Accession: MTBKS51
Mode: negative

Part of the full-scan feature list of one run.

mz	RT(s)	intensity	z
1151.856	1039	3.7e1	-
1339.018	1039	3.5e1	-
1007.754	1039	2.9e1	-
1175.899	1039	2.8e1	-
1212.947	1039	2.1e1	-
160.917	1039	1.9e1	-
837.453	1039	1.8e1	-
586.392	1039	1.6e1	-
929.678	1039	4.8e1	-
627.450	1039	4.8e1	-
703.477	1039	4.7e1	-
964.785	1039	4.6e1	-
1209.882	1039	4.5e1	1
1351.984	1039	3.4e1	1
667.486	1039	2.4e1	-
1310.941	1039	2.3e1	-
623.456	1039	2.2e1	-
846.597	1039	2.1e1	-
776.563	1039	1.8e1	-
1116.877	1040	2.0e1	-
1127.891	1040	2.0e1	-
963.770	1040	5.2e1	-
982.806	1040	4.6e1	-
705.477	1040	3.5e1	1
725.538	1040	3.4e1	-
726.553	1040	2.6e1	-
1152.881	1040	2.1e1	-
1142.833	1041	4.9e1	-
817.547	1041	4.0e1	-
773.568	1041	4.0e1	-
1102.820	1041	4.0e1	-
994.772	1041	3.9e1	-
899.673	1041	3.3e1	-
1220.824	1041	3.3e1	-
1012.805	1041	2.5e1	-
831.603	1041	4.1e1	-
817.562	1041	3.8e1	-
845.598	1041	3.5e1	-
1157.845	1042	4.1e1	-
134.897	1042	6.0e1	-
1162.872	1042	4.7e1	-
1066.731	1042	4.1e1	-
1153.837	1042	2.6e1	-
761.613	1042	2.3e1	-
1174.888	1042	1.4e1	-
1103.836	1043	5.8e1	-
1061.789	1043	3.0e1	-
1083.781	1043	2.9e1	-
993.794	1043	5.8e1	-
1195.835	1043	4.2e1	-
1296.942	1043	3.9e1	-
1099.822	1043	3.4e1	-
873.642	1043	3.4e1	-
222.843	1043	1.8e1	-
963.773	1044	5.9e1	-
685.509	1044	5.8e1	1
1049.774	1044	4.9e1	1
1011.797	1044	4.2e1	-
1267.935	1044	3.9e1	-
199.855	1044	3.7e1	-
1093.860	1044	3.6e1	-
923.688	1044	3.3e1	-
1127.809	1044	2.9e1	-
1164.873	1044	2.5e1	-
125.933	1044	2.4e1	-
996.769	1044	2.4e1	-
1220.786	1044	2.2e1	-
114.935	1044	2.0e1	-
1055.767	1044	2.0e1	-
574.448	1044	1.5e1	-
1035.758	1044	4.3e1	-
829.610	1044	4.2e1	-
1223.887	1044	3.9e1	-
847.649	1044	3.3e1	-
1064.792	1044	3.2e1	-
1152.856	1044	2.8e1	-
201.865	1044	2.2e1	-
1181.854	1044	2.0e1	-
1111.835	1044	1.6e1	-
759.612	1045	3.9e1	-
585.393	1045	3.3e1	-
1013.816	1045	3.2e1	-
1130.837	1045	3.1e1	-
1085.820	1045	2.9e1	-
1255.896	1045	2.7e1	-
713.184	1045	2.4e1	3
577.455	1045	1.9e1	-
1145.862	1045	3.8e1	-
903.687	1045	3.7e1	-
789.586	1045	3.4e1	-
102.934	1045	2.3e1	-
701.499	1045	2.3e1	-
1324.947	1045	2.1e1	-
938.699	1045	1.7e1	-
101.934	1046	6.0e1	-
1297.933	1046	4.2e1	-
1150.851	1046	3.9e1	-
711.500	1046	3.9e1	-
929.687	1046	3.7e1	-
1012.793	1046	3.4e1	-
1353.016	1046	3.4e1	-
1035.790	1046	3.2e1	-
438.350	1046	2.0e1	-
1176.856	1046	2.4e1	-
707.494	1046	1.7e1	-
543.442	1046	1.3e1	-
1179.861	1047	4.4e1	1
1057.784	1047	2.4e1	-
1141.842	1047	5.8e1	-
134.898	1047	5.7e1	-
1117.855	1047	4.7e1	-
1132.844	1047	3.4e1	-
1268.925	1047	2.9e1	-
721.499	1047	2.3e1	-
485.291	1048	5.4e1	-
1065.738	1048	5.3e1	-
642.493	1048	4.1e1	-
1282.979	1048	3.8e1	-
1129.829	1048	3.3e1	-
1196.895	1048	3.2e1	-
1212.917	1048	3.1e1	-
691.545	1048	3.0e1	-
1180.848	1048	2.9e1	-
1295.920	1048	4.4e1	-
1128.839	1048	2.0e1	-
599.381	1048	1.9e1	-
957.721	1048	1.7e1	-
1142.846	1049	4.6e1	-
467.334	1049	4.2e1	-
803.555	1049	2.9e1	-
1298.945	1049	2.2e1	-
1368.016	1049	1.9e1	-
1236.803	1049	1.9e1	-
882.709	1049	1.5e1	-
1029.774	1049	1.3e1	-
845.604	1049	5.7e1	-
1143.851	1049	5.5e1	1
963.787	1049	5.1e1	-
1163.876	1049	4.5e1	-
831.591	1049	3.2e1	-
1149.869	1050	5.2e1	-
1161.855	1050	4.5e1	-
1283.940	1050	3.6e1	-
1223.895	1050	3.4e1	-
627.463	1050	3.3e1	-
760.595	1050	3.1e1	-
797.442	1050	2.4e1	-
1179.831	1050	5.6e1	-
1115.807	1050	3.1e1	-
1353.970	1050	2.8e1	-
977.740	1051	3.3e1	-
1014.805	1051	1.8e1	-
1355.007	1051	1.7e1	-
1123.839	1051	5.2e1	-
1150.872	1051	4.1e1	-
1011.794	1051	3.5e1	-
925.220	1051	2.9e1	-
930.679	1051	2.5e1	-
1039.765	1051	2.2e1	-
201.865	1051	1.9e1	-
1312.937	1051	1.7e1	-
1075.769	1052	1.9e1	-
1076.801	1052	1.5e1	-
1253.924	1052	3.9e1	-
1062.784	1052	3.0e1	-
1146.838	1052	2.9e1	-
1309.936	1052	2.6e1	-
978.773	1052	2.6e1	-
1015.808	1052	1.6e1	-
452.335	1053	5.7e1	-
1295.969	1053	4.5e1	-
1143.841	1053	4.3e1	-
1296.922	1053	4.0e1	-
1197.935	1053	3.9e1	-
1225.888	1053	3.8e1	-
920.683	1053	2.7e1	-
1297.955	1053	2.6e1	-
1023.788	1053	1.8e1	-
1284.976	1053	1.8e1	-
1325.984	1053	1.7e1	-
160.917	1053	1.5e1	-
699.490	1054	4.2e1	-
711.522	1054	4.1e1	-
1132.837	1054	2.8e1	-
962.759	1054	2.2e1	-
1111.765	1054	2.0e1	-
1281.941	1054	4.1e1	-
123.905	1054	4.0e1	-
999.811	1055	5.4e1	-
452.340	1055	4.8e1	-
1063.775	1055	4.6e1	-
1161.882	1055	4.3e1	-
712.528	1055	3.1e1	-
1150.864	1055	2.5e1	-
1062.752	1055	2.5e1	-
117.924	1055	4.5e1	-
964.788	1055	4.4e1	-
1067.730	1055	3.2e1	-
438.356	1055	1.5e1	-
301.774	1055	1.3e1	-
294.804	1056	5.5e1	-
1055.747	1056	4.9e1	-
1198.919	1056	3.2e1	-
1027.798	1056	2.3e1	-
1441.019	1056	1.0e1	-
1063.752	1056	4.6e1	1
219.869	1056	4.4e1	-
130.933	1056	3.9e1	-
1115.834	1056	3.7e1	-
292.804	1056	3.6e1	-
207.866	1056	3.1e1	-
641.503	1056	2.0e1	-
787.607	1056	1.4e1	-
1000.791	1057	2.5e1	-
923.701	1057	2.4e1	-
132.931	1057	2.0e1	-
1172.841	1057	2.0e1	-
931.676	1057	2.3e1	-
989.750	1057	1.4e1	-
692.468	1058	4.3e1	-
1071.776	1058	4.3e1	-
909.711	1058	3.3e1	-
574.437	1058	2.8e1	-
769.417	1058	5.3e1	-
713.518	1058	4.9e1	-
707.493	1058	4.6e1	-
929.721	1058	3.4e1	-
1224.880	1058	2.8e1	-
1061.773	1058	2.6e1	-
1268.912	1058	1.9e1	-
993.779	1059	5.3e1	-
1143.859	1059	4.8e1	-
713.504	1059	4.7e1	-
1146.826	1059	3.8e1	-
997.794	1059	3.7e1	-
977.768	1059	3.7e1	-
687.524	1059	4.8e1	-
1102.823	1059	4.4e1	-
1211.876	1059	4.0e1	-
1151.828	1059	3.5e1	-
785.438	1059	2.9e1	-
1068.755	1059	2.8e1	-
1001.795	1059	2.6e1	-
1353.986	1059	2.1e1	-
921.692	1059	1.7e1	-
1104.837	1060	5.6e1	-
964.775	1060	5.3e1	-
1118.851	1060	5.3e1	-
125.901	1060	3.8e1	-
1007.773	1060	3.2e1	-
1100.802	1060	2.9e1	-
1702.188	1060	2.3e1	-
1011.810	1060	4.5e1	-
1049.763	1060	4.3e1	-
1224.903	1060	2.9e1	-
1282.966	1060	2.8e1	-
1130.831	1060	2.2e1	-
918.673	1061	5.3e1	-
1067.749	1061	5.1e1	-
759.594	1061	4.0e1	-
1209.863	1061	3.8e1	-
1296.936	1061	3.5e1	-
1124.864	1061	3.4e1	-
931.691	1061	2.9e1	-
985.804	1061	3.7e1	-
1008.763	1061	3.5e1	-
1701.195	1061	2.9e1	-
125.932	1061	2.9e1	-
1012.793	1061	2.9e1	-
1351.970	1061	2.8e1	-
1311.985	1061	2.5e1	-
1220.786	1061	2.3e1	-
585.425	1061	2.3e1	-
1063.766	1062	5.8e1	-
1142.860	1062	5.5e1	-
1118.866	1062	4.6e1	-
627.447	1062	3.2e1	1
1309.940	1062	3.0e1	1
996.776	1062	2.8e1	-
1175.868	1062	2.5e1	-
890.671	1062	2.3e1	-
768.634	1062	1.6e1	-
1282.932	1062	3.6e1	-
783.432	1062	2.1e1	-
1225.879	1063	5.0e1	1
1102.843	1063	4.7e1	-
999.816	1063	4.5e1	-
1211.897	1063	3.6e1	1
1144.842	1063	3.1e1	-
1128.841	1063	2.8e1	-
788.577	1063	2.7e1	-
846.619	1063	2.7e1	-
1077.836	1063	2.6e1	-
1130.875	1063	2.1e1	-
1039.744	1063	2.1e1	-
481.335	1063	1.6e1	-
899.658	1063	4.9e1	-
1079.741	1063	4.3e1	-
1050.762	1063	3.3e1	-
1013.801	1063	3.0e1	-
1051.747	1063	2.9e1	-
833.653	1063	1.6e1	-
1198.927	1064	3.4e1	-
872.662	1064	3.4e1	-
1132.847	1064	3.3e1	-
712.521	1064	2.7e1	-
1191.844	1064	2.0e1	-
924.691	1064	1.7e1	-
993.784	1064	5.0e1	-
1195.870	1064	4.1e1	-
796.417	1064	4.1e1	-
1011.791	1064	3.6e1	-
1239.896	1064	3.6e1	-
813.408	1065	5.6e1	-
1142.842	1065	4.7e1	-
1127.814	1065	4.3e1	1
1281.931	1065	4.2e1	-
923.676	1065	2.7e1	-
565.251	1065	1.5e1	-
1123.869	1066	5.1e1	-
982.788	1066	4.8e1	-
803.560	1066	4.2e1	-
1197.946	1066	3.9e1	-
1295.932	1066	3.7e1	-
1078.793	1066	3.3e1	-
635.425	1066	3.0e1	-
1109.901	1066	2.7e1	-
847.620	1066	2.1e1	-
1013.789	1066	3.7e1	-
1213.903	1066	2.0e1	-
1029.786	1066	2.0e1	-
994.791	1067	4.7e1	-
919.693	1067	3.5e1	-
1062.776	1067	3.1e1	-
125.905	1067	2.7e1	-
136.895	1067	1.5e1	-
655.509	1067	4.6e1	1
807.628	1067	4.3e1	-
985.787	1067	4.3e1	-
144.926	1067	4.2e1	-
1111.766	1067	2.5e1	-
395.259	1067	2.1e1	-
978.759	1067	2.1e1	-
199.855	1068	4.9e1	-
574.440	1068	2.3e1	-
117.935	1071	5.4e1	-
641.651	1072	3.3e1	-
172.871	1073	5.8e1	-
252.835	1073	3.7e1	-
135.906	1073	3.0e1	-
187.862	1074	6.0e1	-
689.608	1074	4.4e1	-
138.907	1074	3.3e1	-
560.673	1075	4.9e1	-
103.920	1075	4.8e1	-
603.661	1075	4.2e1	-
378.785	1075	4.2e1	-
369.757	1075	2.0e1	-
560.685	1075	5.0e1	-
742.565	1075	4.4e1	-
650.643	1075	4.2e1	-
712.601	1075	4.0e1	-
790.553	1075	3.6e1	-
182.902	1075	3.6e1	-
558.688	1075	3.4e1	-
375.801	1075	3.2e1	-
876.494	1075	3.0e1	-
756.554	1075	2.6e1	-
317.790	1075	2.5e1	-
582.704	1076	5.4e1	-
376.794	1076	4.1e1	-
112.987	1076	3.9e1	-
467.774	1076	3.2e1	-
297.831	1076	5.7e1	-
391.785	1076	5.4e1	-
613.698	1076	4.9e1	-
718.608	1076	4.5e1	-
465.782	1076	4.2e1	-
332.805	1076	3.3e1	-
330.803	1076	2.9e1	-
691.599	1076	2.8e1	-
190.877	1076	2.6e1	-
755.578	1077	5.4e1	-
510.723	1077	3.6e1	-
162.937	1077	2.9e1	-
451.798	1077	2.6e1	-
100.954	1077	2.3e1	-
490.715	1077	2.1e1	-
521.720	1078	5.4e1	-
492.722	1078	5.2e1	-
408.787	1078	5.2e1	-
640.641	1078	5.0e1	-
290.800	1078	4.6e1	-
182.897	1078	3.1e1	-
703.628	1078	4.6e1	-
219.873	1078	4.1e1	-
753.575	1078	3.5e1	-
191.936	1078	2.9e1	-
216.871	1078	2.3e1	-
806.558	1078	2.1e1	-
